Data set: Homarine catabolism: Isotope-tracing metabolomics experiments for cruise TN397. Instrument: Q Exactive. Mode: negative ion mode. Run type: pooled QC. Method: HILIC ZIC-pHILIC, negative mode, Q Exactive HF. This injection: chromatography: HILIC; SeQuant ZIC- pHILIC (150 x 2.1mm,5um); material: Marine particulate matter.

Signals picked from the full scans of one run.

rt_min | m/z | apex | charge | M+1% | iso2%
16.17 | 93.020 | 4.9e4 | - | - | -
16.20 | 213.089 | 5.7e4 | - | - | -
16.28 | 134.894 | 4.8e5 | - | - | -
16.28 | 107.024 | 3.9e5 | - | - | -
16.28 | 80.916 | 2.8e5 | - | - | -
16.28 | 152.917 | 1.5e5 | - | - | -
16.28 | 160.062 | 1.4e5 | - | - | -
16.28 | 118.941 | 1.1e5 | - | - | -
16.28 | 94.040 | 1.0e5 | - | - | -
16.28 | 61.027 | 9.5e4 | - | - | -
16.28 | 215.010 | 6.2e4 | - | - | -
16.28 | 102.988 | 4.3e4 | - | - | -
16.28 | 153.066 | 4.2e4 | - | - | -
16.29 | 61.001 | 4.5e5 | - | - | -
16.29 | 78.918 | 2.3e5 | - | - | -
16.29 | 61.005 | 1.3e5 | - | - | -
16.29 | 136.891 | 1.3e5 | - | - | -
16.29 | 92.959 | 1.0e5 | - | - | -
16.29 | 68.024 | 7.2e4 | - | - | -
16.29 | 148.062 | 6.6e4 | - | - | -
16.29 | 213.074 | 6.4e4 | - | - | -
16.29 | 141.066 | 4.5e4 | - | - | -
16.29 | 85.003 | 4.2e4 | - | - | -
16.31 | 107.037 | 8.1e4 | - | - | -
16.31 | 137.071 | 5.1e4 | - | - | -
16.34 | 66.017 | 4.3e4 | - | - | -
16.35 | 199.062 | 4.4e4 | - | - | -
16.35 | 229.084 | 4.3e4 | - | - | -
16.37 | 61.017 | 5.1e5 | - | - | -
16.38 | 153.030 | 4.3e4 | - | - | -
16.40 | 205.159 | 5.4e4 | - | - | -
16.40 | 194.930 | 5.1e4 | - | - | -
16.43 | 61.036 | 5.6e4 | - | - | -
16.45 | 93.020 | 4.4e4 | - | - | -
16.46 | 133.984 | 2.1e5 | - | - | -
16.46 | 185.046 | 4.6e4 | - | - | -
16.48 | 122.035 | 5.0e5 | - | - | -
16.48 | 164.065 | 4.5e4 | - | - | -
16.48 | 118.004 | 4.4e4 | - | - | -
16.49 | 188.094 | 4.8e4 | - | - | -
16.49 | 94.992 | 4.3e4 | - | - | -
16.51 | 88.039 | 4.3e4 | - | - | -
16.52 | 61.998 | 1.0e5 | - | - | -
16.52 | 135.019 | 5.8e4 | - | - | -
16.52 | 182.056 | 4.4e4 | - | - | -
16.54 | 98.955 | 4.0e5 | - | - | -
16.54 | 84.019 | 2.3e5 | - | - | -
16.54 | 136.891 | 1.1e5 | - | - | -
16.54 | 61.027 | 6.2e4 | - | - | -
16.54 | 172.957 | 5.2e4 | - | - | -
16.55 | 136.939 | 4.0e5 | - | - | -
16.55 | 134.894 | 3.3e5 | - | - | -
16.55 | 61.005 | 1.2e5 | - | - | -
16.55 | 180.077 | 5.9e4 | - | - | -
16.55 | 61.043 | 5.1e4 | - | - | -
16.57 | 61.036 | 9.0e4 | - | - | -
16.63 | 149.035 | 5.1e4 | - | - | -
16.65 | 116.024 | 1.8e5 | - | - | -
16.65 | 243.100 | 4.5e4 | - | - | -
16.65 | 129.045 | 4.2e4 | - | - | -
16.66 | 122.035 | 5.6e5 | - | - | -
16.66 | 119.048 | 5.1e4 | - | - | -
16.69 | 114.055 | 4.5e4 | - | - | -
16.71 | 110.035 | 3.4e5 | - | - | -
16.71 | 80.024 | 5.8e4 | - | - | -
16.71 | 150.959 | 4.8e4 | - | - | -
16.71 | 61.043 | 4.4e4 | - | - | -
16.72 | 96.976 | 9.3e4 | - | - | -
16.79 | 141.001 | 6.8e4 | - | - | -
16.80 | 107.037 | 9.1e4 | - | - | -
16.80 | 141.030 | 4.5e4 | - | - | -
16.80 | 131.043 | 4.2e4 | - | - | -
16.82 | 61.037 | 6.8e4 | - | - | -
16.82 | 177.041 | 5.4e4 | - | - | -
16.82 | 203.057 | 4.4e4 | - | - | -
16.83 | 172.051 | 5.9e4 | - | - | -
16.83 | 239.106 | 4.9e4 | - | - | -
16.83 | 103.029 | 4.6e4 | - | - | -
16.83 | 229.084 | 4.3e4 | - | - | -
16.85 | 214.080 | 7.8e4 | - | - | -
16.86 | 156.942 | 4.5e4 | - | - | -
16.88 | 61.006 | 1.1e5 | - | - | -
16.88 | 68.024 | 9.0e4 | - | - | -
16.88 | 93.020 | 8.2e4 | - | - | -
16.88 | 230.105 | 6.0e4 | - | - | -
16.88 | 241.084 | 4.2e4 | - | - | -
16.92 | 214.080 | 7.6e4 | - | - | -
16.92 | 157.011 | 6.7e4 | - | - | -
16.94 | 99.008 | 4.9e4 | - | - | -
16.96 | 61.005 | 1.2e5 | - | - | -
16.96 | 213.089 | 5.9e4 | - | - | -
16.97 | 61.027 | 9.0e4 | - | - | -
16.97 | 94.992 | 6.1e4 | - | - | -
16.97 | 82.960 | 5.9e4 | - | - | -
16.99 | 210.059 | 1.1e5 | - | - | -
16.99 | 61.010 | 4.4e4 | - | - | -
17.00 | 194.906 | 1.7e5 | - | - | -
17.00 | 164.057 | 4.9e4 | - | - | -
17.00 | 92.026 | 4.9e4 | - | - | -
17.02 | 94.956 | 4.5e4 | - | - | -
17.03 | 188.094 | 5.3e4 | - | - | -
17.03 | 132.039 | 5.2e4 | - | - | -
17.05 | 61.004 | 1.2e5 | - | - | -
17.05 | 99.055 | 5.0e4 | - | - | -
17.06 | 115.075 | 2.6e5 | - | - | -
17.06 | 117.928 | 1.7e5 | - | - | -
17.06 | 99.925 | 8.6e4 | - | - | -
17.06 | 171.138 | 4.6e4 | - | - | -
17.08 | 114.933 | 8.0e4 | - | - | -
17.11 | 127.014 | 5.5e4 | - | - | -
17.11 | 203.057 | 4.6e4 | - | - | -
17.12 | 107.037 | 8.7e4 | - | - | -
17.12 | 136.891 | 8.1e4 | - | - | -
17.12 | 180.077 | 5.0e4 | - | - | -
17.14 | 118.040 | 4.4e5 | - | - | -
17.14 | 107.024 | 4.3e5 | - | - | -
17.14 | 96.008 | 1.3e5 | - | - | -
17.14 | 108.039 | 1.2e5 | - | - | -
17.14 | 117.020 | 1.1e5 | - | - | -
17.14 | 61.004 | 1.0e5 | - | - | -
17.14 | 94.040 | 9.2e4 | - | - | -
17.14 | 230.105 | 5.5e4 | - | - | -
17.14 | 158.054 | 4.6e4 | - | - | -
17.14 | 119.048 | 4.6e4 | - | - | -
17.14 | 178.073 | 4.5e4 | - | - | -
17.14 | 229.084 | 4.4e4 | - | - | -
17.16 | 256.947 | 5.7e4 | - | - | -
17.16 | 199.073 | 5.6e4 | - | - | -
17.16 | 125.071 | 5.3e4 | - | - | -
17.16 | 239.105 | 5.0e4 | - | - | -
17.16 | 237.089 | 4.3e4 | - | - | -
17.16 | 109.941 | 4.2e4 | - | - | -
17.17 | 165.019 | 1.2e5 | - | - | -
17.17 | 89.980 | 5.0e4 | - | - | -
17.17 | 150.959 | 4.7e4 | - | - | -
17.19 | 209.009 | 2.9e5 | - | - | -
17.19 | 114.055 | 4.6e4 | - | - | -
17.19 | 208.950 | 4.4e4 | - | - | -
17.20 | 110.043 | 1.7e5 | - | - | -
17.20 | 113.035 | 1.6e5 | - | - | -
17.20 | 85.040 | 7.2e4 | - | - | -
17.20 | 211.073 | 4.9e4 | - | - | -
17.20 | 113.023 | 4.3e4 | - | - | -
17.22 | 61.036 | 9.0e4 | - | - | -
17.22 | 153.030 | 5.7e4 | - | - | -
17.25 | 149.962 | 4.4e4 | - | - | -
17.26 | 167.057 | 6.7e4 | - | - | -
17.28 | 61.001 | 3.9e5 | - | - | -
17.29 | 239.105 | 4.6e4 | - | - | -
17.31 | 134.981 | 2.1e5 | - | - | -
17.33 | 61.017 | 3.7e5 | - | - | -
17.33 | 207.088 | 4.3e4 | - | - | -
17.34 | 135.030 | 1.1e5 | - | - | -
17.34 | 158.072 | 8.0e4 | - | - | -
17.34 | 159.030 | 7.1e4 | - | - | -
17.34 | 213.089 | 6.1e4 | - | - | -
17.34 | 69.016 | 5.3e4 | - | - | -
17.34 | 156.041 | 4.9e4 | - | - | -
17.34 | 180.077 | 4.9e4 | - | - | -
17.34 | 188.094 | 4.8e4 | - | - | -
17.34 | 177.041 | 4.4e4 | - | - | -
17.34 | 137.071 | 4.2e4 | - | - | -
17.36 | 164.065 | 5.9e4 | - | - | -
17.36 | 93.000 | 4.4e4 | - | - | -
17.37 | 136.939 | 2.2e5 | - | - | -
17.37 | 118.926 | 6.4e4 | - | - | -
17.39 | 117.928 | 1.6e5 | - | - | -
17.39 | 99.925 | 5.9e4 | - | - | -
17.39 | 141.066 | 5.0e4 | - | - | -
17.39 | 88.987 | 4.3e4 | - | - | -
17.40 | 114.933 | 8.1e4 | - | - | -
17.40 | 215.009 | 4.2e4 | - | - | -
17.42 | 61.027 | 7.8e4 | - | - | -
17.42 | 205.073 | 6.7e4 | - | - | -
17.42 | 185.046 | 4.9e4 | - | - | -
17.43 | 194.905 | 1.8e5 | - | - | -
17.45 | 134.894 | 4.4e5 | - | - | -
17.45 | 136.939 | 2.4e5 | - | - | -
17.45 | 98.955 | 2.3e5 | - | - | -
17.45 | 151.050 | 1.3e5 | - | - | -
17.45 | 211.073 | 4.8e4 | - | - | -
17.48 | 110.035 | 3.2e5 | - | - | -
17.48 | 136.891 | 1.5e5 | - | - | -
17.48 | 61.005 | 1.1e5 | - | - | -
17.48 | 107.037 | 8.8e4 | - | - | -
17.48 | 61.043 | 4.8e4 | - | - | -
17.49 | 90.009 | 4.5e5 | - | - | -
17.49 | 94.963 | 4.6e4 | - | - | -
17.49 | 93.000 | 4.6e4 | - | - | -
17.49 | 241.084 | 4.5e4 | - | - | -
17.49 | 243.100 | 4.3e4 | - | - | -
17.51 | 61.002 | 1.9e5 | - | - | -
17.54 | 168.077 | 5.0e4 | - | - | -
17.54 | 176.065 | 4.9e4 | - | - | -
17.54 | 109.003 | 4.7e4 | - | - | -
17.54 | 135.038 | 4.7e4 | - | - | -
17.54 | 123.067 | 4.4e4 | - | - | -
17.56 | 118.040 | 3.9e5 | - | - | -
17.56 | 138.066 | 2.6e5 | - | - | -
17.56 | 119.024 | 1.8e5 | - | - | -
